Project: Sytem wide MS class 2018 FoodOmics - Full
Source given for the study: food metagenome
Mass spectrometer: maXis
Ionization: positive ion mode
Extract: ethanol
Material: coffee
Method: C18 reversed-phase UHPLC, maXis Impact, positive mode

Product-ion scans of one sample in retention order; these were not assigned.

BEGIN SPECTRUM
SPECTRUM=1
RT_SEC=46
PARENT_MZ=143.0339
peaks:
> 69.0351:4
> 125.0235:11
> 143.0333:100
END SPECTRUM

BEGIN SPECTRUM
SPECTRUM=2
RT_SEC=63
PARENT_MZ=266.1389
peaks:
> 89.0395:6
> 124.0395:4
> 135.0444:8
> 136.0723:4
> 145.0301:14
> 146.0350:5
> 163.0391:100
> 164.0437:11
> 207.0663:94
> 208.0703:11
> 264.1606:5
> 266.1396:5
END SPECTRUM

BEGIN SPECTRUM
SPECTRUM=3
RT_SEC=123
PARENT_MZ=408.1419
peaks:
> 144.0364:14
> 166.0453:16
> 175.0509:21
> 194.0794:14
> 195.0880:31
> 204.0622:22
> 210.0758:10
> 217.0691:45
> 223.0666:15
> 232.0715:96
> 241.0774:100
> 269.0569:10
> 287.0639:13
> 320.1072:37
END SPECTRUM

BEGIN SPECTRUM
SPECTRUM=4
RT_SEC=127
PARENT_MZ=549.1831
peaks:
> 138.0659:6
> 145.0291:1
> 163.0388:26
> 164.0419:3
> 195.0877:100
> 196.0903:11
END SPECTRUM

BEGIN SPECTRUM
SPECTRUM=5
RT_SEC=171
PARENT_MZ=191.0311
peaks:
> 79.0547:6
> 81.0719:9
> 83.0628:5
> 98.0608:7
> 107.0469:5
> 109.0668:7
> 123.0452:6
> 137.0606:26
> 138.0667:16
> 145.0716:5
> 146.0598:6
> 147.0685:8
> 148.0788:7
> 165.0548:100
END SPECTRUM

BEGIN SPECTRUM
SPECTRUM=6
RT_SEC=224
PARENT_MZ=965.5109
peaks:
> 107.0848:4
> 145.0492:5
> 163.0696:4
> 177.0905:5
> 211.1476:4
> 229.1217:10
> 239.1774:8
> 257.1526:6
> 267.1718:5
> 285.1845:100
> 286.1891:26
> 303.1948:54
> 304.1973:13
> 429.2240:3
END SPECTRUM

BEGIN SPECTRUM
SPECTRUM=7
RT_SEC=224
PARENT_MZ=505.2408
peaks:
> 121.0274:7
> 163.0395:7
> 195.0841:7
> 205.0495:6
> 253.0640:6
> 311.0859:9
> 312.1248:6
> 348.1804:6
> 379.1627:6
> 502.1992:8
> 502.2309:9
> 503.1764:10
> 503.2111:16
> 505.2396:100
END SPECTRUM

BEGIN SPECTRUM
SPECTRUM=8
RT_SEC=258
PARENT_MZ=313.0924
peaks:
> 92.0506:4
> 108.0439:34
> 141.0515:5
> 154.0601:15
> 155.0712:6
> 156.0116:33
> 156.0766:100
> 157.0778:10
> 173.0579:9
> 218.0263:7
> 226.1192:4
> 230.0780:7
> 245.0999:12
> 311.0798:15
END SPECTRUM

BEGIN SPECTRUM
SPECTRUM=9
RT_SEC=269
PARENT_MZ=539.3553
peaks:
> 86.0972:100
> 87.1004:8
> 155.0802:10
> 183.0745:7
> 199.1812:17
> 227.1754:6
> 268.1653:25
> 269.1706:4
> 296.1603:53
> 297.1631:11
> 381.2497:38
> 382.2508:9
> 409.2444:47
> 410.2481:11
END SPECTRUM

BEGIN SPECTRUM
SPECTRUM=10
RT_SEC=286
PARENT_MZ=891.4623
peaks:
> 86.0970:10
> 120.0783:13
> 199.1073:19
> 227.1021:50
> 340.1935:8
> 362.1715:13
> 372.1898:25
> 390.1657:27
> 391.1693:10
> 407.1922:100
> 408.1970:19
> 457.2792:7
> 485.2758:22
> 520.2783:8
END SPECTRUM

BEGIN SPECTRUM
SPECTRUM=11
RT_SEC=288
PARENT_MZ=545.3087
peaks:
> 70.0666:4
> 86.0990:5
> 120.0792:4
> 151.1239:28
> 207.1135:100
> 208.1152:10
> 211.1468:5
> 226.1190:39
> 227.1247:9
> 292.2024:5
> 321.1970:4
> 339.2003:17
> 340.2009:4
> 543.2327:5
END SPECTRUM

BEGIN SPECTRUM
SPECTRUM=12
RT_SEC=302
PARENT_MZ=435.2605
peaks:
> 95.0607:2
> 116.0712:5
> 151.1232:32
> 152.1253:3
> 179.1179:13
> 180.1205:1
> 207.1126:100
> 208.1157:15
> 222.1111:2
> 229.1561:5
> 292.2027:7
> 293.1975:1
> 335.1957:5
> 433.2784:1
END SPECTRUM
